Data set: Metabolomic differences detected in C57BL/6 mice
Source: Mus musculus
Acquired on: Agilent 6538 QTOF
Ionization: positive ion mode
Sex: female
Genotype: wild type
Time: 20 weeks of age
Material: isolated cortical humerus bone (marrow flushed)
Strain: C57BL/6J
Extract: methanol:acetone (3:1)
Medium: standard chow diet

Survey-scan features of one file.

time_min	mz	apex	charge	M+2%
1.44	134.113	3.9e4	-	-
1.44	776.568	1.1e4	1	16
1.44	287.059	1.1e4	-	-
1.46	319.132	3.6e4	1	-
1.46	347.164	1.6e4	-	-
1.46	284.179	1.4e4	1	-
1.46	370.241	9.7e3	-	-
1.48	289.036	2.2e4	1	-
1.48	421.196	1.8e4	1	-
1.48	727.449	8.9e3	1	-
1.51	736.510	7.4e5	1	11
1.51	708.476	7.2e5	1	11
1.53	713.437	1.2e6	1	9
1.53	729.410	3.2e5	1	15
1.53	174.010	1.7e4	-	-
1.57	660.478	1.7e4	-	-
1.57	195.117	1.2e4	-	-
1.57	386.230	1.1e4	1	-
1.57	377.207	8.2e3	1	-
1.60	217.103	7.2e5	-	-
1.60	861.487	5.2e4	1	21
1.62	465.222	1.9e4	1	-
1.64	173.076	3.4e4	-	-
1.64	391.188	1.3e4	-	-
1.67	773.440	2.0e5	1	16
1.69	757.458	1.0e6	1	10
1.69	752.509	5.0e5	1	12
1.69	893.432	9.5e3	1	15
1.71	704.511	1.5e4	1	16
1.71	710.468	1.2e4	1	-
1.78	435.215	1.3e4	1	-
1.80	217.097	8.4e5	1	2
1.80	112.072	1.3e4	-	-
1.80	430.259	9.3e3	-	-
1.82	509.252	1.6e4	-	-
1.85	796.533	2.7e5	1	14
1.85	884.587	3.3e4	-	-
1.85	905.510	1.7e4	1	23
1.85	869.478	1.3e4	1	16
1.87	801.487	7.9e5	1	11
1.87	581.354	1.0e4	-	-
1.89	825.571	7.4e4	-	-
1.89	363.155	3.3e4	-	-
1.89	748.536	1.3e4	1	-
1.92	753.492	3.7e4	1	11
1.92	133.084	8.2e3	-	-
1.94	239.142	6.1e4	-	-
1.94	203.011	1.5e4	-	-
1.94	429.163	1.2e4	-	-
1.94	240.149	9.1e3	-	-
1.94	277.100	8.7e3	-	-
1.96	284.203	6.2e4	1	3
1.96	912.615	2.8e4	1	18
1.96	197.001	2.4e4	1	-
1.98	135.001	1.4e4	-	-
1.98	479.241	1.1e4	-	-
2.01	407.182	4.4e4	1	-
2.01	550.620	2.1e4	1	10
2.01	218.982	1.7e4	-	-
2.01	553.275	1.6e4	-	-
2.01	859.529	8.8e3	1	-
2.03	868.586	1.1e5	1	15
2.03	840.558	9.1e4	1	19
2.05	845.516	6.4e5	1	13
2.05	434.250	8.1e4	2	-
2.05	451.212	2.9e4	-	-
2.05	913.501	1.2e4	1	20
2.05	566.880	1.1e4	-	-
2.07	261.128	2.5e6	1	2
2.07	430.908	1.6e4	-	-
2.07	928.606	1.1e4	-	-
2.07	473.193	1.0e4	-	-
2.07	956.641	1.0e4	1	-
2.07	702.850	8.2e3	-	-
2.10	797.515	4.0e4	1	15
2.10	362.924	1.4e4	-	-
2.10	216.918	1.3e4	-	-
2.10	498.891	1.0e4	-	-
2.12	160.132	1.0e4	-	-
2.12	294.932	8.5e3	-	-
2.14	328.230	2.9e4	-	-
2.17	368.417	3.8e4	-	-
2.17	307.156	2.7e4	-	-
2.17	283.172	1.6e4	-	-
2.17	304.292	8.6e3	-	-
2.19	597.302	1.3e4	1	-
2.19	369.425	1.2e4	1	-
2.19	886.571	1.1e4	1	-
2.21	885.582	2.4e4	-	-
2.23	889.538	3.7e5	1	14
2.23	456.264	2.7e5	2	-
2.23	258.275	1.5e4	-	-
2.23	358.222	1.3e4	-	-
2.23	453.786	1.2e4	-	-
2.23	305.294	1.0e4	-	-
2.26	116.106	2.7e4	1	-
2.26	324.241	1.2e4	1	-
2.28	305.154	1.3e6	1	-
2.28	138.097	8.3e4	-	-
2.28	841.536	3.4e4	1	14
2.28	432.267	3.3e4	2	-
2.28	529.294	1.2e4	2	-
2.30	102.088	1.3e5	-	-
2.30	214.248	8.9e3	1	-
2.32	137.106	2.9e4	-	-
2.32	217.103	1.3e4	-	-
2.32	498.316	8.6e3	-	-
2.35	230.245	2.5e4	1	-
2.35	507.292	1.0e4	-	-
2.37	372.252	3.2e4	-	-
2.37	485.282	1.3e4	2	-
2.37	327.197	1.2e4	-	-
2.37	103.092	9.3e3	-	-
2.39	349.176	7.9e5	-	-
2.39	350.184	1.1e5	-	-
2.39	495.231	2.4e4	1	-
2.39	475.799	2.4e4	-	-
2.39	344.222	9.0e3	1	-
2.41	478.275	3.5e5	2	-
2.41	933.562	1.4e5	1	16
2.41	130.155	6.7e4	-	-
2.44	351.180	2.0e4	1	-
2.44	315.156	1.3e4	1	-
2.46	454.276	6.4e4	2	-
2.46	885.566	2.0e4	-	-
2.46	212.140	1.3e4	-	-
2.46	617.850	1.3e4	-	-
2.46	685.833	1.1e4	-	-
2.46	551.305	1.0e4	2	-
2.46	770.812	9.6e3	-	-
2.48	107.965	1.0e5	-	-
2.48	260.925	1.5e4	-	-
2.48	481.879	1.3e4	-	-
2.48	634.839	1.2e4	-	-
2.48	345.902	1.1e4	-	-
2.48	413.891	1.1e4	-	-
2.48	396.904	1.0e4	-	-
2.48	702.831	1.0e4	-	-
2.48	139.100	9.0e3	-	-
2.48	923.783	8.8e3	-	-
2.48	566.855	8.8e3	-	-
2.48	328.917	8.5e3	-	-
2.48	498.868	8.4e3	-	-
2.48	855.793	8.3e3	-	-
2.51	243.936	6.6e4	-	-
2.51	549.861	1.3e4	-	-
2.51	838.804	1.0e4	-	-
2.53	123.088	6.5e5	-	-
2.53	175.952	1.3e4	-	-
2.53	226.152	1.1e4	1	-
2.55	464.885	1.5e4	-	-
2.55	507.300	1.5e4	2	-
2.55	600.860	1.1e4	-	-
2.55	753.826	9.9e3	-	-
2.55	685.842	9.7e3	-	-
2.57	532.877	1.2e4	-	-
2.57	379.913	1.0e4	-	-
2.57	821.808	8.4e3	-	-
2.60	262.196	1.3e4	-	-
2.60	416.278	9.7e3	-	-
2.60	668.844	9.4e3	-	-
2.62	104.104	1.7e6	1	-
2.62	500.290	3.1e5	2	-
2.62	226.948	9.2e4	1	-
2.62	977.594	4.0e4	1	20
2.62	497.812	3.6e4	-	-
2.62	116.102	3.4e4	-	-
2.62	158.959	2.8e4	-	-
2.62	539.262	1.5e4	-	-
2.62	447.894	1.4e4	-	-
2.62	583.873	1.1e4	-	-
2.62	804.819	8.9e3	-	-
2.62	651.855	8.3e3	-	-
2.64	430.908	1.1e4	-	-
2.64	515.882	1.1e4	-	-
2.64	362.924	1.0e4	-	-
2.64	172.130	9.1e3	-	-
2.64	200.950	8.7e3	-	-
2.66	473.813	1.0e4	2	-
2.69	393.206	6.9e5	1	3
2.69	476.292	9.7e4	2	-
2.69	929.592	1.3e4	1	17
2.69	573.315	1.1e4	1	-
2.71	388.249	1.7e4	1	-
2.73	316.980	8.5e3	-	-
2.76	409.178	1.6e4	1	14
2.76	385.171	1.3e4	1	-
2.78	181.007	4.7e4	1	-
2.78	371.159	3.5e4	-	-
2.78	529.310	1.5e4	2	-
2.80	202.987	2.1e4	-	-
2.82	522.300	1.5e5	2	-
2.82	137.041	5.8e4	-	-
2.82	519.823	4.1e4	-	-
2.82	583.285	1.6e4	1	-
2.82	140.103	1.5e4	-	-
2.85	530.287	2.5e4	2	-
2.85	1021.617	1.8e4	1	20
2.85	159.025	1.5e4	-	-
2.85	217.103	8.3e3	-	-
